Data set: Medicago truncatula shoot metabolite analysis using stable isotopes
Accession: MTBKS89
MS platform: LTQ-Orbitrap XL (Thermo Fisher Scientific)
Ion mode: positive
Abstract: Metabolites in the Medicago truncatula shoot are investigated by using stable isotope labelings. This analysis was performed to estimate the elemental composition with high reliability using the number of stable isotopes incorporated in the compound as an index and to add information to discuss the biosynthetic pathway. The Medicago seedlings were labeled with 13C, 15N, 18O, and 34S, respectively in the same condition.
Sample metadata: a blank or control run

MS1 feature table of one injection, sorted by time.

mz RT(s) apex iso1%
551.504 3335 1.4e4 -
528.302 3335 1.3e4 -
550.323 3337 1.5e4 -
781.557 3337 1.5e4 -
643.589 3337 1.5e4 -
170.097 3337 1.4e4 -
414.182 3337 1.4e4 -
561.450 3337 1.3e4 -
530.266 3337 1.3e4 -
536.308 3337 1.3e4 -
761.395 3337 1.2e4 -
546.261 3337 1.2e4 -
667.477 3339 1.7e4 -
666.429 3339 1.6e4 -
727.514 3339 1.5e4 -
727.453 3339 1.4e4 -
756.555 3339 1.4e4 -
587.502 3339 1.4e4 -
705.368 3341 1.6e4 -
721.363 3341 1.5e4 -
700.538 3341 1.4e4 -
718.424 3341 1.4e4 -
566.318 3341 1.3e4 -
684.259 3343 4.0e4 -
465.247 3343 2.0e4 -
677.337 3343 1.8e4 -
413.215 3343 1.6e4 -
715.353 3343 1.5e4 -
1442.404 3343 1.5e4 -
295.116 3343 1.5e4 -
613.284 3343 1.4e4 -
794.502 3343 1.3e4 -
498.328 3343 1.3e4 -
618.496 3345 2.1e4 -
519.403 3345 1.6e4 -
480.281 3345 1.6e4 -
462.389 3345 1.6e4 -
751.535 3345 1.4e4 -
464.250 3345 1.2e4 -
749.532 3348 1.5e4 -
591.424 3348 1.5e4 -
669.347 3348 1.5e4 -
478.266 3348 1.5e4 -
742.518 3348 1.4e4 -
575.430 3348 1.3e4 -
351.142 3348 1.2e4 -
583.458 3350 1.8e4 -
619.455 3350 1.6e4 -
352.197 3350 1.5e4 -
677.497 3350 1.4e4 -
581.294 3350 1.3e4 -
695.508 3350 1.3e4 -
624.455 3352 2.1e4 -
864.268 3352 1.6e4 -
471.257 3352 1.3e4 -
999.291 3354 2.5e4 84
791.565 3354 1.7e4 -
574.293 3354 1.4e4 -
541.448 3354 1.4e4 -
199.181 3354 1.2e4 -
773.523 3356 1.6e4 -
703.477 3356 1.5e4 -
503.247 3356 1.3e4 -
603.316 3356 1.3e4 -
188.600 3356 1.1e4 -
503.109 3359 2.3e4 -
878.284 3359 1.8e4 -
476.286 3359 1.8e4 -
891.280 3359 1.4e4 -
555.315 3359 1.4e4 -
565.351 3359 1.3e4 -
188.643 3359 1.3e4 -
223.064 3361 2.8e4 -
675.518 3361 1.3e4 -
297.083 3363 2.7e4 -
817.260 3363 1.9e4 -
389.113 3363 1.8e4 -
194.059 3363 1.7e4 -
355.071 3363 1.6e4 -
429.090 3363 1.5e4 -
451.231 3363 1.4e4 -
519.140 3365 2.9e4 -
188.612 3365 1.3e4 -
188.606 3365 1.3e4 -
776.262 3368 2.9e4 78
200.381 3368 2.0e4 -
928.252 3368 1.5e4 -
595.310 3368 1.4e4 -
170.097 3370 1.8e4 -
785.183 3370 1.7e4 -
631.295 3370 1.2e4 -
568.334 3372 1.2e4 -
681.332 3372 1.2e4 -
499.361 3374 2.2e4 -
494.406 3374 2.0e4 -
599.268 3374 1.8e4 -
716.569 3374 1.7e4 -
669.347 3374 1.7e4 -
1333.543 3374 1.7e4 -
534.328 3374 1.6e4 -
398.187 3374 1.5e4 -
605.476 3374 1.3e4 -
398.239 3374 1.2e4 -
455.335 3377 3.0e4 -
573.498 3377 2.0e4 -
671.547 3377 1.8e4 -
749.532 3377 1.7e4 -
391.285 3377 1.6e4 -
726.024 3377 1.6e4 -
518.266 3377 1.5e4 -
725.437 3377 1.4e4 -
671.326 3377 1.4e4 -
727.526 3379 2.1e4 -
172.116 3379 1.9e4 -
660.543 3379 1.8e4 -
367.210 3379 1.7e4 -
550.323 3379 1.6e4 -
1293.387 3379 1.5e4 -
575.268 3379 1.5e4 -
464.359 3379 1.4e4 -
600.508 3379 1.2e4 -
703.509 3381 3.1e4 64
727.514 3381 1.8e4 -
713.496 3381 1.8e4 -
462.271 3381 1.7e4 -
434.239 3381 1.7e4 -
426.234 3381 1.6e4 -
523.253 3381 1.3e4 -
481.278 3381 1.3e4 -
295.116 3381 1.3e4 -
528.303 3381 1.3e4 -
551.284 3381 1.3e4 -
364.197 3381 1.1e4 -
665.337 3383 1.9e4 -
555.242 3383 1.7e4 -
536.308 3383 1.6e4 -
508.312 3383 1.5e4 -
522.292 3383 1.5e4 -
465.247 3383 1.4e4 -
547.434 3383 1.3e4 -
721.524 3383 1.2e4 -
355.153 3386 3.0e4 -
434.276 3386 1.9e4 -
744.533 3386 1.7e4 -
480.281 3386 1.6e4 -
724.595 3386 1.4e4 -
661.305 3386 1.4e4 -
743.384 3386 1.2e4 -
404.229 3386 1.1e4 -
666.605 3388 1.7e4 -
725.499 3388 1.6e4 -
525.305 3388 1.5e4 -
603.461 3388 1.4e4 -
470.260 3388 1.3e4 -
687.544 3390 1.6e4 -
413.234 3390 1.5e4 -
703.477 3390 1.4e4 -
649.521 3390 1.3e4 -
659.482 3392 3.5e4 89
524.308 3392 1.8e4 -
683.973 3392 1.7e4 106
530.266 3392 1.5e4 -
684.542 3392 1.5e4 -
781.557 3392 1.3e4 -
561.450 3392 1.2e4 -
464.250 3392 1.2e4 -
559.310 3394 1.9e4 -
677.336 3394 1.6e4 -
733.523 3394 1.5e4 -
662.461 3394 1.4e4 -
404.265 3394 1.4e4 -
484.276 3394 1.4e4 -
661.960 3396 3.8e4 -
595.456 3396 2.2e4 -
686.558 3396 1.9e4 -
506.297 3396 1.9e4 -
485.200 3396 1.8e4 -
639.947 3396 1.7e4 88
508.276 3396 1.5e4 -
534.261 3396 1.5e4 -
1221.346 3396 1.5e4 -
637.971 3398 1.9e4 -
1442.403 3398 1.8e4 -
677.497 3400 1.7e4 -
727.536 3403 2.5e4 -
689.578 3403 2.5e4 -
464.286 3403 2.0e4 -
396.223 3403 1.7e4 -
493.242 3403 1.5e4 -
523.252 3403 1.4e4 -
541.227 3403 1.4e4 -
527.283 3403 1.4e4 -
432.260 3403 1.4e4 -
649.341 3403 1.3e4 -
705.573 3403 1.2e4 -
615.456 3405 3.1e4 75
1444.404 3405 2.4e4 -
597.289 3405 2.0e4 -
719.542 3405 1.6e4 -
627.336 3405 1.5e4 -
